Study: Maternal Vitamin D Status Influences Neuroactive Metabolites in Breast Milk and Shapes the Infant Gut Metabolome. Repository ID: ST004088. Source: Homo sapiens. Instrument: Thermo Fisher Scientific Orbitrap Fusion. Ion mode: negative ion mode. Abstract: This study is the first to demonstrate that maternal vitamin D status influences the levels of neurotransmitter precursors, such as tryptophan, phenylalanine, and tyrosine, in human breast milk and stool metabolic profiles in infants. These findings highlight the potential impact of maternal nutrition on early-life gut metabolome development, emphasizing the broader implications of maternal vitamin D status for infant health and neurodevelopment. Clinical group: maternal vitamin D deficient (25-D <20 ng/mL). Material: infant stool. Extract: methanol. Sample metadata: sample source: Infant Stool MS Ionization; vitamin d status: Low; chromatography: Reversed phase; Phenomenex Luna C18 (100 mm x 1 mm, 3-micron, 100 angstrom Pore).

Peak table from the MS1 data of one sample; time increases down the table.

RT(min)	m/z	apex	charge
9.87	191.0197	3.4e4	-
9.87	303.0833	2.8e4	-
9.87	103.0400	2.2e4	-
9.87	202.0848	2.1e4	-
9.87	158.0824	1.2e5	-
9.87	147.0663	6.9e4	-
9.90	145.0506	3.8e4	-
9.90	129.0557	1.0e5	-
9.90	117.9286	3.4e4	-
9.90	188.0929	2.9e4	1
9.91	158.0823	1.3e5	-
9.93	441.1514	4.0e4	1
9.93	112.9855	3.6e4	-
9.94	115.0400	2.8e4	-
9.94	202.0711	2.1e4	-
9.99	129.0557	1.1e5	-
9.99	146.9386	6.4e4	-
9.99	121.0294	4.0e4	-
9.99	144.0666	5.7e4	-
9.99	145.0506	3.6e4	-
10.01	121.0294	4.0e4	-
10.02	117.0556	2.5e4	-
10.03	202.0842	2.1e4	-
10.04	145.9308	8.9e4	-
10.05	117.9286	3.6e4	-
10.07	112.9855	3.3e4	-
10.09	117.0192	6.9e4	-
10.09	145.0506	3.6e4	-
10.10	158.0823	1.3e5	-
10.10	131.0713	6.6e4	-
10.10	115.0400	2.7e4	-
10.11	112.9855	3.3e4	-
10.11	121.0294	3.8e4	-
10.13	117.9286	3.5e4	-
10.13	115.0400	2.6e4	-
10.14	129.0557	1.0e5	-
10.14	117.0193	7.8e4	-
10.14	121.0294	3.9e4	-
10.14	145.0506	3.8e4	-
10.15	207.9312	9.9e4	-
10.16	117.9286	3.2e4	-
10.18	145.0506	3.7e4	-
10.19	352.8532	7.6e4	1
10.19	307.8559	4.9e4	1
10.20	202.0843	2.2e4	-
10.23	115.0400	2.8e4	-
10.23	112.9855	3.5e4	-
10.26	145.9308	9.0e4	1
10.26	117.0192	6.9e4	-
10.26	117.9286	3.3e4	-
10.27	103.0400	2.6e4	-
10.28	117.0556	2.6e4	-
10.28	158.0823	1.3e5	-
10.29	207.9311	9.5e4	-
10.29	147.0662	5.0e4	-
10.30	131.0713	6.9e4	-
10.30	112.9855	4.0e4	-
10.31	144.0666	6.1e4	-
10.31	145.0506	3.6e4	1
10.33	158.0823	1.3e5	-
10.33	129.0557	1.0e5	-
10.33	117.0192	6.8e4	-
10.35	202.0715	2.6e4	-
10.36	144.0666	6.8e4	-
10.36	261.8511	2.3e4	-
10.37	129.0557	1.0e5	-
10.37	207.9311	9.4e4	-
10.37	145.9308	8.2e4	1
10.39	121.0294	4.3e4	-
10.40	158.0823	1.3e5	-
10.40	145.0506	3.6e4	-
10.40	207.9311	9.0e4	-
10.44	207.9311	9.8e4	-
10.44	145.0506	3.6e4	-
10.45	117.0556	3.2e4	1
10.45	202.0713	2.3e4	-
10.46	121.0294	4.0e4	-
10.50	188.0565	2.4e4	-
10.51	117.9286	3.5e4	-
10.51	202.0713	2.2e4	-
10.52	129.0557	9.4e4	-
10.54	144.0666	7.2e4	-
10.56	216.0513	8.9e4	-
10.57	144.0666	6.9e4	-
10.57	297.1090	3.5e4	1
10.57	174.9561	2.7e4	-
10.59	129.0557	1.0e5	-
10.59	121.0294	3.9e4	-
10.62	158.0823	1.3e5	-
10.62	144.0666	7.1e4	-
10.62	146.9386	5.3e4	-
10.62	147.0662	3.4e4	1
10.63	129.0557	1.0e5	-
10.63	145.0506	3.6e4	1
10.63	202.0714	2.5e4	-
10.65	121.0294	3.7e4	-
10.66	207.9311	9.9e4	-
10.66	273.0730	2.4e4	-
10.68	112.9855	4.3e4	-
10.68	129.0557	1.1e5	-
10.70	145.9308	8.7e4	1
10.70	406.1828	3.8e4	-
10.70	158.0823	1.3e5	-
10.71	121.0294	3.8e4	-
10.74	146.9386	5.4e4	-
10.75	188.0928	7.0e4	1
10.76	147.0662	2.9e4	-
10.77	129.0557	9.9e4	-
10.77	145.0506	3.7e4	-
10.77	231.9317	2.1e4	-
10.78	219.0775	2.2e4	-
10.79	121.0294	3.7e4	-
10.80	202.0844	2.1e4	-
10.83	117.0192	7.3e4	-
10.83	131.0713	6.4e4	-
10.83	145.0506	3.4e4	-
10.84	202.0715	2.5e4	-
10.85	121.0294	3.7e4	-
10.88	121.0294	3.9e4	-
10.88	202.0714	2.5e4	-
10.89	257.0780	2.9e4	-
10.91	146.9386	5.1e4	-
10.93	144.0666	6.5e4	-
10.94	202.0714	2.4e4	-
10.95	269.1256	2.3e4	-
10.95	601.1618	2.1e4	1
10.96	121.0294	4.0e4	-
10.96	117.9286	3.5e4	-
10.96	389.1199	3.1e4	-
10.96	117.0556	2.7e4	-
10.97	112.9855	3.9e4	-
10.97	145.0506	3.5e4	1
10.98	131.0713	5.9e4	-
10.98	436.1289	2.5e4	1
10.99	103.0400	2.5e4	-
11.00	158.0823	1.3e5	-
11.01	144.0666	9.3e4	-
11.02	131.0713	6.9e4	-
11.02	141.0305	2.2e4	-
11.03	177.0405	2.8e4	-
11.04	202.0714	2.1e4	-
11.05	299.1359	7.6e4	-
11.07	158.0823	1.3e5	-
11.07	166.0451	6.5e4	-
11.07	328.0705	8.9e4	-
11.07	421.1826	5.9e4	-
11.08	355.9693	2.2e4	-
11.11	215.1037	5.7e4	1
11.11	112.9855	3.7e4	-
11.13	296.0998	2.1e4	-
11.14	202.0714	2.2e4	-
11.15	131.0713	6.4e4	-
11.15	278.1227	2.2e4	-
11.16	221.0931	3.5e4	1
11.17	145.0506	4.0e4	-
11.17	121.0294	3.9e4	-
11.17	344.1822	2.4e4	1
11.18	117.9286	3.7e4	-
11.21	146.9386	4.6e4	-
11.21	324.1674	2.2e4	-
11.22	207.9311	9.2e4	1
11.22	112.9855	4.0e4	-
11.22	272.1617	2.8e4	1
11.28	401.1311	2.8e4	-
11.28	205.0910	2.1e4	-
11.30	460.2299	2.2e4	-
11.31	387.0930	2.1e4	-
11.31	144.0666	9.6e4	-
11.31	145.0506	3.7e4	1
11.32	161.0456	2.9e4	-
11.33	346.1615	2.7e4	-
11.34	277.0596	4.8e4	1
11.34	145.0506	3.6e4	-
11.35	386.0051	1.2e5	-
11.35	427.2308	3.1e4	1
11.36	507.2308	3.3e4	1
11.36	515.2471	3.0e4	-
11.36	129.0193	2.6e4	-
11.36	298.0679	2.3e4	-
11.36	125.0356	2.1e4	-
11.37	121.0294	3.4e4	-
11.37	245.1143	2.6e4	-
11.39	202.0715	2.8e4	-
11.40	209.0568	3.1e4	-
11.41	145.0506	4.3e4	-
11.41	312.0948	2.0e4	-
11.43	267.1086	4.8e4	-
11.44	222.0442	2.5e4	-
11.44	309.1091	2.1e4	1
11.45	308.1350	6.0e4	1
11.45	262.1297	2.1e4	-
11.47	117.0192	6.5e4	-
11.47	144.0666	6.1e4	-
11.47	145.0506	3.9e4	-
11.49	493.1869	5.8e4	-
11.49	373.1725	5.0e4	-
11.49	131.0349	4.8e4	-
11.49	267.0736	4.1e4	-
11.50	131.0713	6.2e4	-
11.50	270.1097	2.1e4	1
